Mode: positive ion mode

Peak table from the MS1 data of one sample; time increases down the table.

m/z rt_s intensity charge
117.929 5 1.4e1 -
112.958 5 1.2e1 -
159.956 5 9.1e0 -
118.944 7 9.4e0 -
154.966 7 8.1e0 -
111.962 8 1.0e1 -
195.908 8 8.7e0 -
186.954 10 3.1e1 -
113.962 13 5.1e1 -
130.963 13 4.3e1 -
143.952 17 2.2e1 -
143.957 17 2.0e1 -
135.939 19 9.1e0 -
145.924 22 2.5e1 -
117.933 22 2.5e1 -
142.952 24 1.4e1 -
258.872 25 1.5e1 -
143.956 25 2.2e1 -
114.964 26 1.2e1 -
146.930 26 8.1e0 -
111.024 28 8.1e0 -
112.954 30 1.1e1 -
118.940 31 1.1e1 -
135.944 33 1.2e1 -
145.927 34 3.1e1 -
139.959 35 8.8e0 -
140.958 35 8.1e0 -
186.951 36 1.7e1 -
117.934 36 2.4e1 -
114.969 36 9.1e0 -
149.951 38 9.1e0 -
145.930 38 2.8e1 -
146.164 41 2.8e1 -
244.864 42 5.9e1 -
269.944 42 5.3e1 -
412.915 42 5.2e1 -
100.022 42 4.1e1 -
263.930 42 3.8e1 -
132.996 42 2.4e1 -
815.759 42 1.6e1 -
783.782 42 1.6e1 -
110.313 42 9.3e0 -
101.027 42 8.1e0 -
385.907 43 6.6e1 -
215.909 43 5.8e1 -
524.896 43 5.6e1 -
700.773 43 5.2e1 1
481.844 43 3.4e1 -
556.842 43 3.0e1 -
185.955 43 2.8e1 -
241.995 43 2.4e1 -
759.798 43 1.4e1 -
795.792 43 8.1e0 -
526.889 43 5.6e1 -
149.949 43 3.6e1 -
153.028 43 2.0e1 -
105.002 43 2.0e1 -
145.939 43 1.6e1 -
611.877 44 2.3e1 -
113.961 44 1.8e1 -
130.015 44 2.0e1 -
1249.390 47 4.4e1 -
1056.443 47 6.2e1 -
967.492 47 5.5e1 -
1540.208 47 5.1e1 -
1460.266 47 4.6e1 -
1638.180 47 3.6e1 -
1253.373 47 3.6e1 -
1093.443 48 5.6e1 -
1077.451 48 3.7e1 -
1095.472 48 3.0e1 -
296.057 50 4.9e1 -
298.981 50 4.9e1 -
569.805 51 1.2e1 -
149.057 52 5.1e1 -
118.083 52 4.8e1 -
114.971 52 1.1e1 -
203.042 53 1.8e1 -
202.944 53 1.0e1 -
252.970 53 2.9e1 -
462.174 56 3.8e1 -
1189.394 56 5.6e1 -
1227.333 56 4.4e1 -
133.056 56 3.8e1 -
115.038 56 3.8e1 -
652.223 56 3.4e1 -
514.115 57 6.7e1 -
161.087 57 6.2e1 -
836.112 57 3.7e1 -
189.038 57 2.7e1 -
217.121 57 5.5e1 -
1139.228 57 2.4e1 -
354.090 57 2.3e1 -
106.045 57 1.3e1 -
366.103 58 5.4e1 -
797.115 58 4.5e1 -
134.041 58 3.5e1 -
136.055 58 3.2e1 -
397.033 58 2.8e1 -
175.104 58 2.5e1 -
129.017 58 1.7e1 -
673.159 58 5.6e1 -
275.985 58 5.5e1 -
837.106 58 3.9e1 -
367.992 58 2.2e1 -
859.097 59 6.1e1 1
553.035 59 3.2e1 -
174.887 59 2.6e1 -
874.066 60 2.1e1 -
460.188 60 5.9e1 -
496.999 60 1.3e1 -
305.991 61 1.2e1 -
111.018 62 9.1e0 -
229.963 63 1.6e1 -
184.074 63 9.1e0 -
315.920 64 1.2e1 -
116.063 64 1.1e1 -
247.034 64 3.6e1 -
113.965 65 1.5e1 -
277.964 66 6.8e1 -
147.073 66 3.0e1 -
115.038 66 2.0e1 -
322.963 66 3.6e1 -
205.944 66 3.4e1 -
277.025 67 6.6e1 -
185.005 67 2.5e1 -
210.928 67 1.2e1 -
291.020 67 9.1e0 -
114.963 67 1.0e1 -
286.911 68 1.2e1 -
143.952 68 1.1e1 -
158.959 68 1.2e1 -
362.994 69 3.5e1 -
305.133 69 8.1e0 -
276.114 70 4.9e1 -
217.936 70 9.1e0 -
383.064 71 2.9e1 -
334.951 71 8.1e0 -
495.001 72 1.1e1 -
158.957 73 3.2e1 -
157.004 73 2.4e1 -
128.951 74 2.6e1 -
141.959 75 4.1e1 -
113.960 76 2.5e1 -
275.983 76 2.0e1 -
114.968 76 1.5e1 -
101.022 78 2.2e1 -
136.059 78 4.1e1 -
112.049 78 2.3e1 -
273.977 78 2.1e1 -
189.037 79 2.5e1 -
364.058 79 6.0e1 -
129.017 79 1.4e1 -
127.038 79 1.3e1 -
130.049 80 1.6e1 -
128.948 80 2.6e1 -
130.962 80 2.5e1 -
152.048 80 1.1e1 -
117.935 80 1.0e1 -
101.017 81 8.6e0 -
141.954 81 4.5e1 -
158.953 81 2.6e1 -
117.931 81 9.1e0 -
113.020 82 2.5e1 -
227.006 82 2.1e1 -
463.977 82 1.4e1 -
465.967 83 2.9e1 -
125.015 83 1.7e1 -
130.964 83 2.6e1 -
307.016 83 1.2e1 -
643.142 83 1.1e1 -
157.006 84 2.1e1 -
102.051 84 8.1e0 -
269.967 85 2.9e1 -
191.014 85 1.8e1 -
104.052 85 3.6e1 -
435.947 85 1.9e1 -
286.968 85 1.8e1 -
361.952 85 9.1e0 -
134.036 86 1.4e1 -
244.977 86 9.8e0 -
123.052 86 8.1e0 -
381.077 86 1.7e1 -
143.956 86 8.1e0 -
158.960 87 2.9e1 -
301.963 88 1.0e1 -
320.131 88 1.9e1 -
227.010 89 6.3e1 -
228.045 89 4.8e1 -
123.005 89 3.3e1 -
143.029 89 6.9e1 -
130.045 89 3.5e1 -
445.965 89 2.0e1 -
187.106 89 1.9e1 -
223.056 89 1.3e1 -
338.081 90 6.3e1 -
147.024 90 5.9e1 -
215.012 90 4.9e1 -
391.969 90 3.5e1 -
568.125 90 3.5e1 -
874.923 90 2.8e1 -
395.975 90 2.2e1 -
293.571 90 1.4e1 -
193.034 90 2.9e1 -
435.966 90 2.4e1 -
436.971 90 2.4e1 -
148.055 90 2.2e1 -
433.961 90 1.8e1 -
643.130 90 1.6e1 -
106.048 90 9.6e0 -
348.069 91 3.5e1 -
201.951 91 3.0e1 -
139.997 91 2.1e1 -
289.956 91 1.0e1 -
143.948 93 1.0e1 -
202.955 93 1.1e1 -
186.949 93 1.0e1 -
130.046 94 4.4e1 -
256.121 94 1.9e1 -
117.929 95 1.1e1 -
128.943 96 2.5e1 -
104.108 96 1.1e1 -
211.960 97 1.6e1 -
148.059 97 8.1e0 -
130.963 98 3.2e1 -
143.953 99 1.6e1 -
124.042 100 2.0e1 -
130.966 101 2.8e1 -
158.000 101 1.0e1 -
139.003 101 2.1e1 -
121.060 102 1.9e1 -
117.937 102 1.2e1 -
186.952 104 1.2e1 -
158.958 104 5.3e1 -
514.120 105 2.1e1 -
135.951 105 1.1e1 -
643.149 106 3.0e1 -
114.970 106 1.3e1 -
139.957 106 8.1e0 -
145.930 107 1.8e1 -
141.955 108 5.9e1 -
696.060 109 2.1e1 -
338.099 109 1.3e1 -
514.112 109 6.8e1 -
697.074 109 1.2e1 -
142.957 109 8.1e0 -
635.183 110 1.5e1 -
113.031 111 6.4e1 -
229.152 111 4.8e1 -
186.951 111 1.8e1 -
485.111 112 3.1e1 -
148.048 112 1.5e1 -
269.557 112 1.2e1 -
538.115 113 5.3e1 -
130.047 113 6.3e1 -
275.555 113 3.6e1 -
189.949 113 3.5e1 -
361.000 113 2.4e1 -
152.053 114 4.7e1 -
219.133 114 1.9e1 -
322.080 115 2.1e1 -
173.978 115 8.1e0 -
113.962 116 4.4e1 1
169.007 116 3.4e1 -
128.951 116 3.2e1 -
118.077 116 8.1e0 -
112.953 116 1.1e1 -
117.930 117 1.2e1 -
133.100 118 4.4e1 -
121.056 118 1.5e1 -
128.947 120 2.6e1 -
182.966 120 8.1e0 -
182.071 120 1.3e1 -
241.148 121 2.5e1 -
113.960 121 3.7e1 -
116.069 122 1.4e1 -
284.093 123 5.6e1 -
137.040 124 8.1e0 -
241.147 125 1.7e1 -
239.098 125 2.3e1 -
114.965 125 1.5e1 -
158.001 125 1.2e1 -
139.018 125 9.1e0 -
186.946 126 1.6e1 -
112.954 127 1.1e1 -
128.949 127 3.6e1 -
112.956 127 9.0e0 -
145.925 128 1.7e1 -
111.974 128 9.5e0 -
130.963 128 3.8e1 -
143.952 129 9.1e0 -
120.078 131 9.1e0 -
113.962 133 4.8e1 -
186.951 133 2.4e1 -
128.950 134 4.4e1 -
114.969 134 1.8e1 -
159.964 138 1.3e1 -
109.023 138 1.5e1 -
114.070 139 8.1e0 -
114.967 141 1.2e1 -
139.023 142 1.1e1 -
141.955 143 4.1e1 -
112.954 143 1.4e1 -
179.047 143 1.6e1 -
217.148 144 3.4e1 -
120.074 144 1.0e1 -
111.018 146 1.6e1 -
100.505 147 9.1e0 -
157.991 148 1.5e1 -
138.052 148 1.5e1 -
112.947 149 9.2e0 -
434.148 150 2.6e1 -
117.929 151 9.1e0 -
131.046 153 6.6e1 -
149.055 153 4.4e1 -
111.018 155 1.7e1 -
111.013 159 1.6e1 -
137.021 159 1.0e1 -
157.132 159 8.1e0 -
115.962 161 9.5e0 -
128.948 162 4.7e1 1
441.144 162 1.8e1 -
233.143 163 1.2e1 -
405.156 163 1.1e1 -
308.081 163 6.5e1 -
111.013 165 1.6e1 -
159.960 165 8.1e0 -
141.955 166 4.1e1 -
308.086 167 5.9e1 -
156.967 167 8.1e0 -
111.968 168 1.0e1 -
159.955 168 9.1e0 -
186.952 170 2.9e1 -
132.102 171 8.1e0 -
203.134 171 5.1e1 -
233.141 171 3.9e1 -
157.998 172 1.7e1 -
114.970 172 1.3e1 -
112.013 172 8.1e0 -
110.018 173 8.1e0 -
157.078 174 1.4e1 -
159.965 175 1.3e1 -
117.931 175 9.1e0 -
168.061 176 1.1e1 -
319.130 177 6.4e1 -
114.966 178 1.2e1 -
112.014 179 8.1e0 -
143.959 182 1.0e1 -
114.971 183 9.1e0 -
159.956 183 9.1e0 -
115.967 184 1.4e1 -
206.040 185 1.4e1 -
206.046 185 9.1e0 -
100.502 185 8.1e0 -
113.961 186 6.3e1 -
158.000 186 1.5e1 -
100.508 186 9.1e0 -
229.149 188 3.5e1 -
130.963 189 4.7e1 -
110.016 189 1.0e1 -
114.969 191 1.2e1 -
145.920 192 1.5e1 -
141.958 192 3.8e1 -
186.950 193 3.6e1 -
443.013 193 1.7e1 -
406.123 194 4.3e1 -
186.955 194 2.8e1 -
111.979 196 1.3e1 -
156.959 197 1.2e1 -
115.966 198 8.5e0 -
141.957 199 3.5e1 -
143.958 199 1.4e1 -
110.016 199 1.0e1 -
171.064 200 1.4e1 -
128.948 200 4.1e1 -
112.960 200 1.6e1 -
757.199 201 3.9e1 -
112.955 204 1.7e1 -
110.011 205 1.1e1 -
130.963 205 4.7e1 -
158.000 207 1.8e1 -
787.218 208 3.5e1 -
110.018 208 1.4e1 -
156.966 208 8.9e0 -
112.011 208 8.9e0 -
147.041 208 8.1e0 -
128.951 208 4.6e1 -
100.504 209 8.1e0 -
111.982 209 1.3e1 -
114.965 209 1.2e1 -
186.953 210 2.7e1 -
111.016 210 2.6e1 -
653.110 210 8.1e0 -
611.146 211 6.8e1 -
110.014 211 1.6e1 -
171.994 211 8.1e0 -
112.950 211 9.1e0 -
117.936 213 8.1e0 -
112.960 213 1.1e1 -
126.955 214 1.0e1 -
